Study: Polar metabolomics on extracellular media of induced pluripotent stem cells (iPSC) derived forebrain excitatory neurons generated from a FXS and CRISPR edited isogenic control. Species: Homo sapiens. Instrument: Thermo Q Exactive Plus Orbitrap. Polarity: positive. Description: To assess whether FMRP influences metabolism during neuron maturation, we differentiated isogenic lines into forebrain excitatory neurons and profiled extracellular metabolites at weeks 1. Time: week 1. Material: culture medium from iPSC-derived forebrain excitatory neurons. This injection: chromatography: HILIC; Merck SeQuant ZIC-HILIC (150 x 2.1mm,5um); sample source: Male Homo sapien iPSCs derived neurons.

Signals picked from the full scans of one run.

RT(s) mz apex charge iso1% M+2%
619 212.105 3.7e4 - - -
619 175.090 3.7e4 - - -
619 135.077 3.6e4 - - -
621 123.068 6.9e4 - - -
621 417.377 3.4e4 - - -
621 165.071 2.6e4 - - -
621 290.034 2.5e4 - - -
622 75.100 3.6e5 - - -
622 120.972 7.8e4 - - -
622 106.053 4.6e4 - - -
622 113.030 3.5e4 - - -
622 220.040 3.4e4 - - -
622 202.108 2.6e4 - - -
622 118.074 2.5e4 - - -
624 127.123 4.9e4 - - -
624 121.076 3.5e4 - - -
624 168.946 3.5e4 - - -
624 168.077 2.8e4 - - -
624 113.091 2.4e4 - - -
624 182.081 2.4e4 - - -
625 81.045 3.1e5 - - -
625 96.958 8.9e4 - - -
625 195.974 7.4e4 - - -
625 220.920 5.2e4 - - -
625 154.948 2.4e4 - - -
625 313.104 2.4e4 - - -
625 197.129 2.4e4 - - -
625 203.184 2.3e4 - - -
627 442.147 2.7e5 1 20 -
627 295.094 1.4e5 - - -
627 464.129 8.8e4 - - -
627 123.069 5.3e4 - - -
627 156.084 5.1e4 - - -
627 226.936 4.4e4 - - -
627 268.893 4.3e4 - - -
627 486.111 3.5e4 - - -
627 175.144 3.3e4 - - -
627 187.108 3.3e4 - - -
627 168.102 3.0e4 - - -
628 156.071 4.6e4 - - -
628 260.912 3.5e4 - - -
628 137.107 3.2e4 - - -
628 142.052 3.2e4 - - -
628 198.906 2.9e4 - - -
630 239.932 4.2e4 - - -
630 170.093 2.5e4 - - -
630 166.975 2.2e4 - - -
630 119.093 2.1e4 - - -
631 118.082 7.9e4 - - -
631 223.954 4.7e4 - - -
631 149.082 4.6e4 - - -
631 201.984 3.7e4 - - -
631 336.092 3.4e4 - - -
631 71.069 3.2e4 - - -
631 238.144 2.7e4 - - -
631 111.094 2.5e4 - - -
631 251.054 2.1e4 - - -
631 283.165 1.9e4 - - -
633 202.922 1.3e5 - - -
633 122.007 1.1e5 - - -
633 217.950 6.3e4 - - -
633 82.053 3.1e4 - - -
633 206.025 3.0e4 - - -
633 181.097 2.6e4 - - -
633 393.297 2.5e4 - - -
633 274.910 2.2e4 - - -
634 89.108 5.4e4 - - -
634 170.081 4.0e4 - - -
634 140.071 3.9e4 - - -
634 280.162 2.9e4 - - -
634 194.137 2.6e4 - - -
635 323.145 1.0e5 - - -
635 186.912 3.9e4 - - -
635 238.898 3.0e4 - - -
635 164.082 2.7e4 - - -
635 182.118 1.9e4 - - -
637 104.071 3.9e5 - - -
637 141.051 1.8e5 - - -
637 142.948 1.3e5 - - -
637 164.930 1.3e5 - - -
637 188.129 3.3e4 - - -
638 83.061 3.3e5 - - -
638 345.127 3.1e4 - - -
638 213.123 2.6e4 - - -
638 238.180 2.3e4 - - -
640 81.045 2.3e5 - - -
640 173.129 3.7e4 - - -
640 149.071 2.4e4 - - -
640 74.100 2.3e4 - - -
640 225.124 1.9e4 - - -
641 257.006 7.7e4 - - -
641 218.984 6.7e4 - - -
641 201.973 5.0e4 - - -
641 236.164 3.5e4 - - -
641 121.084 3.2e4 - - -
641 227.102 2.7e4 - - -
641 118.074 2.4e4 - - -
643 300.969 8.2e4 - - -
643 203.007 7.7e4 - - -
643 156.042 7.7e4 - - -
643 220.925 4.0e4 - - -
643 341.983 2.6e4 - - -
643 322.951 2.6e4 - - -
643 82.066 2.5e4 - - -
643 291.069 2.2e4 - - -
643 84.056 1.7e4 - - -
644 134.118 7.3e4 - - -
644 165.102 3.6e4 - - -
644 167.093 2.9e4 - - -
644 224.114 2.8e4 - - -
644 108.081 2.5e4 - - -
644 216.066 2.0e4 - - -
646 167.154 1.1e5 - - -
646 118.082 8.4e4 - - -
646 203.184 3.2e4 - - -
646 126.103 2.9e4 - - -
646 122.060 2.3e4 - - -
646 183.113 2.2e4 - - -
647 300.645 4.0e4 - - -
647 158.165 2.8e4 - - -
647 202.108 2.7e4 - - -
647 164.107 2.6e4 - - -
647 153.066 2.5e4 - - -
647 94.046 2.3e4 - - -
647 86.098 2.2e4 - - -
647 176.092 2.0e4 - - -
649 252.144 3.2e4 - - -
649 118.099 2.7e4 - - -
649 118.069 2.5e4 - - -
649 113.060 2.1e4 - - -
650 104.071 4.1e5 - - -
650 75.100 3.9e5 - - -
650 224.979 1.2e5 - - -
650 223.945 7.3e4 - - -
650 212.084 5.4e4 - - -
650 239.923 4.2e4 - - -
650 118.092 4.0e4 - - -
650 429.278 3.6e4 - - -
650 174.113 2.2e4 - - -
651 240.956 8.5e4 - - -
651 278.987 7.2e4 - - -
651 233.124 6.0e4 - - -
651 284.870 5.6e4 - - -
651 180.138 3.1e4 - - -
651 147.055 2.4e4 - - -
651 140.997 2.2e4 - - -
653 260.001 9.8e4 - - -
653 297.897 9.0e4 - - -
653 354.026 3.6e4 - - -
653 370.233 2.8e4 - - -
653 238.143 2.5e4 - - -
653 74.091 2.0e4 - - -
654 142.939 3.9e5 - - -
654 174.076 1.0e5 - - -
654 183.965 9.3e4 - - -
654 244.024 8.5e4 - - -
654 214.082 4.4e4 - - -
654 496.769 3.0e4 - - -
654 160.097 2.7e4 - - -
654 198.087 2.5e4 - - -
654 156.150 2.3e4 - - -
654 285.200 2.1e4 - - -
654 118.094 1.8e4 - - -
656 212.085 6.7e4 - - -
656 221.008 5.6e4 - - -
656 236.985 4.9e4 - - -
656 215.094 4.0e4 - - -
656 475.836 3.9e4 - - -
656 371.865 3.5e4 - - -
656 169.072 3.2e4 - - -
656 264.884 3.1e4 - - -
656 310.953 2.1e4 - - -
656 229.235 2.0e4 - - -
656 199.170 1.9e4 - - -
657 212.105 6.7e4 - - -
657 166.014 4.9e4 - - -
657 296.097 2.6e4 - - -
657 147.065 2.3e4 - - -
657 119.049 2.0e4 - - -
659 366.909 5.7e4 - - -
659 209.128 3.0e4 - - -
659 241.180 2.7e4 - - -
659 228.196 2.7e4 - - -
659 183.113 1.9e4 - - -
660 292.942 1.1e5 - - -
660 212.106 7.3e4 - - -
660 470.881 4.7e4 - - -
660 465.926 3.8e4 - - -
660 190.071 3.6e4 - - -
660 168.102 3.0e4 - - -
660 481.903 2.7e4 - - -
660 309.964 2.6e4 - - -
660 391.958 2.6e4 - - -
660 120.093 2.4e4 - - -
660 333.968 2.2e4 - - -
660 319.133 2.0e4 - - -
662 276.964 6.2e4 - - -
662 212.087 5.9e4 - - -
662 198.080 5.3e4 - - -
662 396.914 5.1e4 - - -
662 401.869 4.9e4 - - -
662 220.916 3.8e4 - - -
662 252.977 3.4e4 - - -
662 106.053 3.0e4 - - -
662 168.077 3.0e4 - - -
662 212.164 2.3e4 - - -
662 187.108 1.9e4 - - -
662 118.045 1.8e4 - - -
663 382.837 6.6e4 - - -
663 417.846 4.3e4 - - -
663 195.113 3.2e4 - - -
663 232.169 3.0e4 - - -
663 486.858 2.8e4 - - -
663 240.906 2.6e4 - - -
663 228.123 2.5e4 - - -
663 203.107 2.3e4 - - -
665 262.888 2.3e5 - - -
665 281.920 3.7e4 - - -
665 376.820 3.6e4 - - -
665 480.791 3.3e4 - - -
665 94.045 2.1e4 - - -
665 285.181 1.9e4 - - -
665 259.169 1.8e4 - - -
666 218.975 1.5e5 - - -
666 202.997 1.4e5 - - -
666 285.964 5.0e4 - - -
666 338.924 4.1e4 - - -
666 172.146 2.8e4 - - -
666 358.233 2.6e4 - - -
666 196.133 2.2e4 - - -
666 141.983 2.1e4 - - -
668 164.128 1.1e5 - - -
668 322.946 3.0e4 - - -
668 234.149 2.8e4 - - -
668 71.069 2.5e4 - - -
668 708.510 1.7e4 - - -
669 104.071 4.0e5 - - -
669 164.921 2.4e5 - - -
669 240.956 1.2e5 - - -
669 252.159 2.3e4 - - -
669 297.906 1.9e4 - - -
670 224.979 1.0e5 - - -
670 223.945 7.4e4 - - -
670 239.923 6.3e4 - - -
670 238.889 3.7e4 - - -
670 286.238 2.6e4 - - -
670 199.930 2.4e4 - - -
670 108.081 2.0e4 - - -
672 204.913 4.6e4 - - -
672 222.911 3.7e4 - - -
672 174.112 2.5e4 - - -
673 118.082 9.2e4 - - -
673 118.074 3.0e4 - - -
673 251.096 2.9e4 - - -
673 122.060 2.8e4 - - -
673 326.280 2.6e4 - - -
673 145.170 2.6e4 - - -
673 150.066 2.0e4 - - -
673 150.103 2.0e4 - - -
673 104.111 2.0e4 - - -
673 238.180 1.9e4 - - -
675 300.969 2.9e4 - - -
675 132.056 2.3e4 - - -
675 123.075 2.3e4 - - -
675 154.948 1.7e4 - - -
675 174.055 1.6e4 - - -
676 74.103 2.9e4 - - -
676 118.099 2.8e4 - - -
676 142.052 2.6e4 - - -
676 228.123 2.1e4 - - -
678 75.100 4.2e5 - - -
678 113.060 2.6e4 - - -
678 199.176 1.9e4 - - -
679 81.045 1.5e5 - - -
679 194.137 3.2e4 - - -
679 131.082 3.0e4 - - -
681 208.170 3.5e4 - - -
681 104.037 3.0e4 - - -
681 146.060 2.4e4 - - -
681 105.074 2.2e4 - - -
681 113.091 2.2e4 - - -
682 156.042 1.2e5 - - -
682 118.082 9.2e4 - - -
682 200.041 3.7e4 - - -
682 274.057 2.7e4 - - -
682 211.200 2.2e4 - - -
682 84.056 2.0e4 - - -
682 120.093 1.9e4 - - -
682 113.035 1.6e4 - - -
684 220.920 5.1e4 - - -
684 201.973 4.8e4 - - -
684 250.093 3.0e4 - - -
684 83.050 2.9e4 - - -
684 170.093 2.9e4 - - -
684 216.066 2.7e4 - - -
684 190.134 2.2e4 - - -
684 168.113 2.0e4 - - -
684 260.880 2.0e4 - - -
685 104.071 3.9e5 - - -
685 257.148 2.6e4 - - -
685 275.091 2.5e4 - - -
687 189.160 5.8e4 - - -
687 186.149 2.6e4 - - -
687 242.175 2.0e4 - - -
687 118.045 1.8e4 - - -
688 135.077 3.3e4 - - -
688 232.040 2.9e4 - - -
688 358.233 2.3e4 - - -
688 110.097 2.2e4 - - -
688 290.269 2.2e4 - - -
688 203.107 1.8e4 - - -
689 120.081 3.8e5 - - -
689 220.925 3.7e4 - - -
689 181.097 2.5e4 - - -
689 600.283 2.1e4 - - -
689 365.105 2.1e4 - - -
691 218.984 7.0e4 - - -
691 221.074 3.6e4 - - -
691 582.273 3.2e4 - - -
691 187.181 2.6e4 - - -
691 187.108 2.5e4 - - -
691 160.116 2.2e4 - - -
691 94.045 2.0e4 - - -
692 212.033 3.6e4 - - -
692 100.025 2.9e4 - - -
692 159.100 2.8e4 - - -
692 324.217 2.7e4 - - -
692 292.908 1.9e4 - - -
692 150.128 1.7e4 - - -
694 212.105 3.6e4 - - -
694 143.049 3.5e4 - - -
694 150.091 3.3e4 - - -
694 177.061 2.9e4 - - -
694 105.070 2.7e4 - - -
694 143.011 2.1e4 - - -
694 108.056 2.1e4 - - -
694 84.064 1.9e4 - - -
694 166.975 1.8e4 - - -
694 124.004 1.7e4 - - -
695 133.097 4.0e5 - - -
695 164.930 1.1e5 - - -
695 165.068 4.9e4 - - -
695 212.087 3.3e4 - - -
695 126.103 2.5e4 - - -
695 88.079 2.4e4 - - -
695 185.128 2.4e4 - - -
695 274.910 1.9e4 - - -
697 223.955 5.7e4 - - -
697 195.059 3.1e4 - - -
698 206.025 2.6e4 - - -
698 126.128 2.2e4 - - -
700 203.956 4.3e4 - - -
700 222.920 4.1e4 - - -
700 238.898 3.5e4 - - -
700 285.181 2.4e4 - - -
700 184.133 2.1e4 - - -
700 238.144 1.8e4 - - -
701 203.007 8.1e4 - - -
701 186.912 4.9e4 - - -
701 192.102 2.9e4 - - -
701 235.180 2.3e4 - - -
701 179.118 2.0e4 - - -
701 228.123 1.9e4 - - -
703 104.071 3.7e5 - - -
703 70.066 2.9e5 - - -
703 168.946 3.1e4 - - -
703 182.081 2.4e4 - - -
704 153.066 2.7e4 - - -
704 106.053 2.6e4 - - -
704 238.180 2.6e4 - - -
704 261.946 2.4e4 - - -
704 324.217 2.3e4 - - -
704 209.165 1.9e4 - - -
704 175.144 1.9e4 - - -
705 165.071 1.9e4 - - -
707 71.069 2.7e4 - - -
707 74.091 2.3e4 - - -
707 191.139 2.0e4 - - -
707 275.175 2.0e4 - - -
707 198.001 1.9e4 - - -
708 96.958 1.0e5 - - -
708 189.135 3.5e4 - - -
708 194.081 1.5e4 - - -
710 100.112 4.1e5 - - -
710 217.950 6.7e4 - - -
710 181.031 5.1e4 - - -
710 118.099 3.1e4 - - -
710 140.997 2.2e4 - - -
710 219.989 2.1e4 - - -
711 136.950 9.3e4 - - -
711 236.897 3.7e4 - - -
711 212.986 2.7e4 - - -
711 134.081 2.4e4 - - -
711 242.175 2.0e4 - - -
711 278.248 1.9e4 - - -
711 108.081 1.9e4 - - -
713 202.922 1.3e5 - - -
713 185.128 2.6e4 - - -
713 398.265 2.4e4 - - -
713 77.071 2.3e4 - - -
